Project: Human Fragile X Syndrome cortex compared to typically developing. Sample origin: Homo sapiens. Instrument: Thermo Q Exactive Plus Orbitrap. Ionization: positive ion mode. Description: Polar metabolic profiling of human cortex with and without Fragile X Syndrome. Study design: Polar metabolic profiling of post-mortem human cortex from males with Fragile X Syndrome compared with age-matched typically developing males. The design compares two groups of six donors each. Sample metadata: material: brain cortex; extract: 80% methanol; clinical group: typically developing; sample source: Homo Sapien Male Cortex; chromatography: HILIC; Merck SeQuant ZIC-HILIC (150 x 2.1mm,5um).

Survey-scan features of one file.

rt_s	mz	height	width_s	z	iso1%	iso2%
237	348.660	5.2e4	12	-	-	-
237	116.053	4.8e4	14	-	-	-
237	251.200	4.5e4	45	-	-	-
237	251.054	3.9e4	20	-	-	-
238	134.027	7.0e5	6	-	-	-
238	188.176	9.5e4	14	-	-	-
238	222.116	8.7e4	27	-	-	-
238	264.144	8.4e4	61	-	-	-
238	217.107	5.6e4	22	-	-	-
238	217.057	4.2e4	14	-	-	-
240	113.035	7.3e5	17	-	-	-
240	357.213	9.5e4	85	-	-	-
240	211.105	8.4e4	32	-	-	-
240	280.129	6.5e4	39	-	-	-
240	183.102	5.7e4	62	-	-	-
240	210.112	4.9e4	19	-	-	-
240	312.191	3.9e4	14	-	-	-
240	427.254	3.8e4	17	-	-	-
240	224.092	3.6e4	12	-	-	-
241	313.085	4.5e5	35	1	14	-
241	150.112	3.5e5	22	-	-	-
241	208.097	1.2e5	38	-	-	-
241	261.121	1.0e5	22	-	-	-
241	261.164	8.0e4	43	-	-	-
241	241.116	7.9e4	42	-	-	-
241	182.081	7.2e4	48	-	-	-
241	177.041	4.8e4	9	-	-	-
241	137.071	3.7e4	9	-	-	-
243	72.081	5.4e5	13	-	-	-
243	122.081	2.9e5	84	-	-	-
243	323.106	9.0e4	64	-	-	-
243	141.091	7.7e4	87	-	-	-
243	201.123	7.2e4	68	-	-	-
243	316.187	6.2e4	42	-	-	-
243	372.077	5.7e4	12	-	-	-
243	297.242	5.4e4	16	-	-	-
243	171.117	4.7e4	14	-	-	-
244	254.102	3.1e5	38	-	-	-
244	276.126	1.6e5	45	-	-	-
244	236.073	1.2e5	22	-	-	-
244	276.133	3.3e4	13	-	-	-
246	227.102	1.9e5	49	-	-	-
246	180.069	7.8e4	14	-	-	-
246	383.229	5.0e4	35	-	-	-
246	217.118	4.8e4	39	-	-	-
246	169.086	4.2e4	19	-	-	-
246	275.124	3.9e4	14	-	-	-
247	270.164	1.1e5	36	-	-	-
247	251.106	8.0e4	32	-	-	-
247	535.201	7.5e4	26	-	-	-
247	358.143	6.0e4	13	-	-	-
247	257.091	5.8e4	12	-	-	-
247	492.170	4.8e4	13	-	-	-
247	206.081	4.1e4	16	-	-	-
249	125.071	7.3e5	26	-	-	-
249	172.112	6.8e5	6	-	-	-
249	168.069	5.5e5	6	-	-	-
249	114.128	5.5e5	6	-	-	-
249	243.185	5.4e5	9	-	-	-
249	183.186	4.9e5	6	-	-	-
249	194.085	4.8e5	84	-	-	-
249	119.086	4.2e5	6	-	-	-
249	115.087	4.0e5	6	-	-	-
249	97.076	3.8e5	92	-	-	-
249	137.107	3.6e5	6	-	-	-
249	276.180	3.3e5	45	-	-	-
249	112.087	2.7e5	6	-	-	-
249	156.042	2.6e5	9	-	-	-
249	94.066	2.6e5	7	-	-	-
249	143.118	2.4e5	9	-	-	-
249	169.134	2.3e5	10	-	-	-
249	85.077	2.3e5	12	-	-	-
249	128.071	2.2e5	68	-	-	-
249	144.102	2.2e5	9	-	-	-
249	127.123	2.1e5	9	-	-	-
249	87.092	2.1e5	6	-	-	-
249	129.139	1.8e5	12	-	-	-
249	122.097	1.6e5	20	-	-	-
249	130.050	1.4e5	16	-	-	-
249	257.131	1.3e5	14	-	-	-
249	119.049	1.2e5	49	-	-	-
249	269.101	1.1e5	30	-	-	-
249	180.102	1.1e5	26	-	-	-
249	214.144	1.1e5	12	-	-	-
249	165.139	1.1e5	10	-	-	-
249	233.067	9.2e4	19	-	-	-
249	188.107	9.0e4	17	-	-	-
249	108.081	7.9e4	23	-	-	-
249	109.076	7.5e4	36	-	-	-
249	118.123	7.2e4	72	-	-	-
249	151.087	7.1e4	14	-	-	-
249	257.148	6.8e4	12	-	-	-
249	217.106	6.2e4	9	-	-	-
249	136.084	6.2e4	32	-	-	-
249	278.248	6.2e4	68	-	-	-
249	179.119	5.9e4	12	-	-	-
249	166.097	5.0e4	20	-	-	-
249	140.107	4.9e4	27	-	-	-
249	143.082	4.9e4	22	-	-	-
250	114.092	6.7e5	43	-	-	-
250	187.108	3.2e5	22	-	-	-
250	498.205	1.6e5	20	-	-	-
250	108.045	1.0e5	27	-	-	-
250	82.066	9.3e4	43	-	-	-
250	316.161	9.0e4	20	-	-	-
250	301.077	8.4e4	23	-	-	-
250	286.176	7.6e4	70	-	-	-
250	220.136	7.4e4	36	-	-	-
250	479.191	7.1e4	19	-	-	-
250	272.185	5.7e4	72	-	-	-
250	235.075	5.2e4	35	-	-	-
251	169.097	5.7e5	19	1	9	-
251	72.081	5.3e5	9	-	-	-
251	513.219	3.4e5	19	1	29	-
251	296.135	2.5e5	16	-	-	-
251	136.076	1.2e5	46	-	-	-
251	196.133	6.9e4	30	-	-	-
251	658.237	6.7e4	14	-	-	-
251	354.140	6.3e4	14	-	-	-
251	252.074	6.0e4	16	-	-	-
251	439.193	5.0e4	13	-	-	-
251	85.051	4.5e4	54	-	-	-
253	236.091	6.9e5	33	1	15	-
253	260.160	6.8e5	42	-	-	-
253	226.913	6.7e5	10	-	-	-
253	105.954	4.5e5	9	-	-	-
253	258.110	4.2e5	23	-	-	-
253	240.086	3.2e5	22	-	-	-
253	247.111	2.1e5	35	-	-	-
253	124.076	1.5e5	54	-	-	-
253	529.164	1.2e5	16	-	-	-
253	97.029	6.2e4	12	-	-	-
254	289.033	3.2e5	22	-	-	-
254	74.061	2.5e5	43	-	-	-
254	295.069	2.2e5	25	-	-	-
254	289.121	1.6e5	45	-	-	-
254	507.183	9.7e4	16	-	-	-
254	138.043	9.1e4	23	-	-	-
254	369.149	8.1e4	16	-	-	-
254	175.131	7.6e4	90	-	-	-
254	264.082	7.2e4	33	-	-	-
254	116.062	6.6e4	27	-	-	-
254	119.035	5.5e4	13	-	-	-
254	420.331	4.9e4	72	-	-	-
254	147.076	4.6e4	25	-	-	-
256	246.114	3.4e5	32	-	-	-
256	114.037	2.4e5	42	-	-	-
256	81.045	1.8e5	17	-	-	-
256	324.091	1.8e5	35	-	-	-
256	257.095	1.6e5	13	-	-	-
256	221.116	1.4e5	40	-	-	-
256	99.056	1.0e5	27	-	-	-
256	220.103	1.0e5	23	-	-	-
256	355.051	9.1e4	16	-	-	-
256	246.134	7.9e4	52	-	-	-
256	243.134	6.7e4	14	-	-	-
256	126.074	5.3e4	23	-	-	-
256	343.197	5.1e4	16	-	-	-
257	160.043	7.5e5	46	1	9	-
257	119.086	5.2e5	10	-	-	-
257	162.058	1.6e5	30	-	-	-
257	162.076	1.3e5	27	-	-	-
257	188.092	1.2e5	27	-	-	-
257	180.129	8.7e4	51	-	-	-
257	183.149	7.8e4	42	-	-	-
257	134.118	7.8e4	20	-	-	-
257	102.038	7.4e4	29	-	-	-
257	150.038	5.9e4	13	-	-	-
257	257.139	5.8e4	14	-	-	-
257	83.086	5.7e4	22	-	-	-
257	428.238	5.7e4	12	-	-	-
257	222.017	5.1e4	14	-	-	-
257	289.187	4.6e4	13	-	-	-
259	112.051	5.3e5	22	-	-	-
259	168.069	2.9e5	9	-	-	-
259	114.111	1.9e5	94	-	-	-
259	203.110	1.8e5	32	-	-	-
259	282.142	1.1e5	38	-	-	-
259	174.112	1.0e5	25	-	-	-
259	135.026	9.3e4	10	-	-	-
259	245.118	7.9e4	32	-	-	-
259	156.102	7.8e4	43	-	-	-
259	251.200	6.5e4	12	-	-	-
259	149.046	5.6e4	17	-	-	-
259	106.087	4.7e4	12	-	-	-
260	258.074	2.7e5	35	-	-	-
260	223.107	1.4e5	17	-	-	-
260	272.096	7.6e4	22	-	-	-
260	153.058	3.9e4	17	-	-	-
262	370.172	5.6e5	16	-	-	-
262	139.050	1.6e5	32	-	-	-
262	268.126	7.1e4	22	-	-	-
262	323.095	6.7e4	17	-	-	-
262	146.118	5.1e4	14	-	-	-
263	184.097	7.4e5	39	-	-	-
263	191.048	5.3e5	29	1	10	-
263	92.037	5.3e5	241	-	-	-
263	364.136	2.7e5	13	-	-	-
263	220.021	2.3e5	40	-	-	-
263	220.127	1.9e5	39	-	-	-
263	371.166	1.0e5	14	-	-	-
263	100.022	9.5e4	32	-	-	-
263	219.012	5.3e4	14	-	-	-
263	132.048	4.7e4	12	-	-	-
264	119.086	6.2e5	6	-	-	-
264	305.124	9.9e4	37	-	-	-
264	193.122	8.3e4	93	-	-	-
264	114.027	7.9e4	7	-	-	-
266	90.055	6.8e5	25	-	-	-
266	271.092	5.5e5	23	-	-	-
266	212.103	2.9e5	52	-	-	-
266	220.107	2.6e5	35	-	-	-
266	302.150	6.7e4	23	-	-	-
266	81.070	6.0e4	17	-	-	-
267	217.015	1.0e5	16	-	-	-
267	200.092	1.0e5	69	-	-	-
267	185.100	7.9e4	35	-	-	-
267	163.075	5.2e4	19	-	-	-
267	253.216	4.7e4	9	-	-	-
269	238.107	1.7e5	24	-	-	-
269	152.057	1.2e5	23	-	-	-
269	137.059	7.3e4	24	-	-	-
269	116.034	4.5e4	32	-	-	-
270	216.142	1.8e5	27	-	-	-
270	144.138	1.3e5	142	-	-	-
270	220.104	9.3e4	13	-	-	-
270	142.061	7.9e4	10	-	-	-
270	272.058	6.5e4	13	-	-	-
270	79.022	5.4e4	16	-	-	-
272	90.055	7.3e5	33	-	-	-
272	114.053	3.0e5	16	-	-	-
272	289.046	2.6e5	13	-	-	-
272	183.186	2.6e5	17	-	-	-
272	137.107	2.5e5	16	-	-	-
272	157.170	2.3e5	43	-	-	-
272	114.027	2.3e5	7	-	-	-
272	179.130	4.9e4	16	-	-	-
273	112.076	5.7e4	12	-	-	-
273	179.120	5.3e4	20	-	-	-
274	228.122	2.7e5	19	-	-	-
274	326.146	9.7e4	20	-	-	-
274	174.140	8.7e4	13	-	-	-
276	114.060	5.2e5	19	-	-	-
276	333.176	2.7e5	20	-	-	-
276	166.078	1.4e5	6	-	-	-
276	210.079	1.0e5	30	-	-	-
276	145.069	8.9e4	27	-	-	-
277	114.054	7.0e5	9	-	-	-
277	114.074	6.4e5	9	-	-	-
277	114.058	5.6e5	17	-	-	-
277	114.078	4.7e5	9	-	-	-
277	285.192	3.2e5	22	-	-	-
277	152.022	1.7e5	17	-	-	-
277	366.152	1.4e5	22	-	-	-
279	86.072	4.0e5	22	-	-	-
279	226.024	7.9e4	27	-	-	-
280	109.101	2.5e5	37	-	-	-
280	120.075	2.1e5	13	-	-	-
280	155.107	2.0e5	30	-	-	-
280	249.107	1.1e5	13	-	-	-
280	96.045	1.0e5	10	-	-	-
280	173.131	9.4e4	26	-	-	-
282	339.141	2.5e5	11	-	-	-
282	158.117	1.2e5	24	-	-	-
282	154.126	9.7e4	14	-	-	-
283	114.079	6.3e5	11	-	-	-
283	137.096	5.2e5	29	-	-	-
283	325.154	4.8e5	24	-	-	-
283	120.076	4.4e5	9	-	-	-
283	155.126	4.0e5	29	-	-	-
283	114.106	2.8e5	19	-	-	-
283	95.086	2.6e5	24	-	-	-
283	74.098	8.9e4	17	-	-	-
285	166.078	4.1e5	24	-	-	-
285	146.081	2.4e5	26	-	-	-
285	411.173	1.1e5	23	-	-	-
286	210.050	4.6e5	29	-	-	-
286	226.082	2.2e5	22	-	-	-
286	119.073	1.8e5	13	-	-	-
286	132.053	1.4e5	17	-	-	-
286	231.170	8.0e4	13	-	-	-
286	178.036	7.8e4	13	-	-	-
286	191.164	6.5e4	9	-	-	-
286	83.086	5.8e4	11	-	-	-
287	283.140	4.0e5	37	-	-	-
287	112.051	2.0e5	9	-	-	-
287	120.066	1.7e5	7	-	-	-
287	79.055	1.7e5	13	-	-	-
287	174.139	1.2e5	12	-	-	-
287	235.080	1.2e5	27	-	-	-
287	166.062	1.1e5	13	-	-	-
287	373.321	9.4e4	175	-	-	-
287	88.078	9.2e4	22	-	-	-
287	236.073	8.0e4	9	-	-	-
289	250.051	6.9e5	17	-	-	-
289	298.114	5.6e5	19	-	-	-
289	190.086	2.9e5	12	-	-	-
289	237.164	1.5e5	10	-	-	-
289	518.213	1.4e5	10	-	-	-
289	172.097	1.1e5	26	-	-	-
289	193.095	1.1e5	20	-	-	-
289	233.113	8.0e4	37	-	-	-
290	107.049	7.2e5	17	1	12	-
290	171.076	4.6e5	37	-	-	-
290	121.078	4.3e5	16	-	-	-
290	114.080	3.4e5	6	-	-	-
290	102.047	2.7e5	14	-	-	-
290	119.073	2.4e5	9	-	-	-
290	108.045	1.9e5	19	-	-	-
290	192.102	1.5e5	29	-	-	-
290	267.058	1.4e5	13	-	-	-
290	134.081	1.3e5	14	-	-	-
290	269.074	1.3e5	9	-	-	-
290	536.394	1.3e5	13	-	-	-
290	187.108	9.9e4	12	-	-	-
290	95.049	7.3e4	39	-	-	-
292	143.082	7.2e5	16	-	-	-
292	144.982	5.4e5	6	-	-	-
292	93.070	4.3e5	14	-	-	-
292	167.083	4.0e5	16	-	-	-
292	144.081	2.5e5	12	-	-	-
292	105.070	1.7e5	14	-	-	-
292	121.065	1.4e5	13	-	-	-
292	404.218	1.0e5	10	-	-	-
292	183.186	8.8e4	9	-	-	-
292	140.011	6.2e4	9	-	-	-
293	113.035	7.3e5	19	-	-	-
293	166.094	7.1e5	16	-	-	-
293	175.108	5.1e5	22	-	-	-
293	146.081	3.2e5	16	-	-	-
293	192.086	2.3e5	19	-	-	-
293	242.158	2.1e5	33	-	-	-
293	120.088	2.0e5	13	-	-	-
293	405.179	1.8e5	11	-	-	-
293	166.108	1.7e5	10	-	-	-
293	77.039	1.6e5	19	-	-	-
293	148.076	1.5e5	16	-	-	-
293	120.091	1.4e5	22	-	-	-
293	268.126	1.2e5	16	-	-	-
293	193.133	9.7e4	16	-	-	-
293	268.104	8.9e4	13	-	-	-
293	112.076	8.8e4	30	-	-	-
293	299.118	8.7e4	14	-	-	-
293	136.076	8.6e4	16	-	-	-
293	449.009	7.4e4	9	-	-	-
295	132.066	7.1e5	26	-	-	-
295	200.128	5.2e5	29	-	-	-
295	119.035	3.8e5	6	-	-	-
295	250.104	3.7e5	17	-	-	-
295	166.098	2.4e5	10	-	-	-
295	454.119	1.3e5	13	-	-	-
295	144.138	1.2e5	22	-	-	-
295	140.070	8.1e4	14	-	-	-
295	240.142	7.7e4	13	-	-	-
295	256.263	7.0e4	13	-	-	-
296	180.032	5.1e5	19	-	-	-
296	401.250	1.1e5	31	-	-	-
296	159.084	9.1e4	32	-	-	-
297	255.145	6.5e5	23	-	-	-
297	114.091	5.0e5	14	-	-	-
297	269.124	1.2e5	13	-	-	-
297	371.327	8.7e4	10	-	-	-
297	111.055	6.5e4	17	-	-	-
299	72.081	6.9e5	37	-	-	-
299	146.980	6.2e5	9	-	-	-
299	119.086	5.4e5	13	-	-	-
299	259.049	2.0e5	20	-	-	-
300	295.140	1.3e5	20	-	-	-
300	82.066	1.1e5	14	-	-	-
300	147.065	8.8e4	19	-	-	-
300	188.038	8.8e4	26	-	-	-
300	245.077	7.7e4	11	-	-	-
302	126.066	5.7e5	14	-	-	-
302	136.993	3.8e5	10	-	-	-
302	95.061	2.9e5	32	-	-	-
302	365.206	9.7e4	11	-	-	-
303	129.102	4.3e5	17	-	-	-
303	137.067	2.6e5	21	-	-	-
303	188.176	1.7e5	20	-	-	-
303	82.014	1.4e5	14	-	-	-
303	236.150	1.2e5	7	-	-	-
303	279.101	9.0e4	63	-	-	-
305	205.119	4.3e5	37	-	-	-
305	181.010	3.6e5	31	-	-	-
305	119.090	3.4e5	7	-	-	-
305	116.107	1.8e5	69	-	-	-
306	112.051	3.7e5	23	-	-	-
306	263.168	3.6e5	20	-	-	-
306	120.019	3.2e5	23	-	-	-
306	208.064	2.7e5	26	-	-	-
306	139.098	1.5e5	19	-	-	-
306	417.376	1.2e5	10	-	-	-
309	137.064	7.6e5	10	-	-	-
309	72.081	7.5e5	51	-	-	-
309	193.088	4.0e5	13	-	-	-
309	210.114	3.5e5	16	-	-	-
309	232.064	1.9e5	36	-	-	-
309	200.054	1.6e5	25	-	-	-
309	240.109	1.6e5	30	-	-	-
310	157.134	2.2e5	152	-	-	-
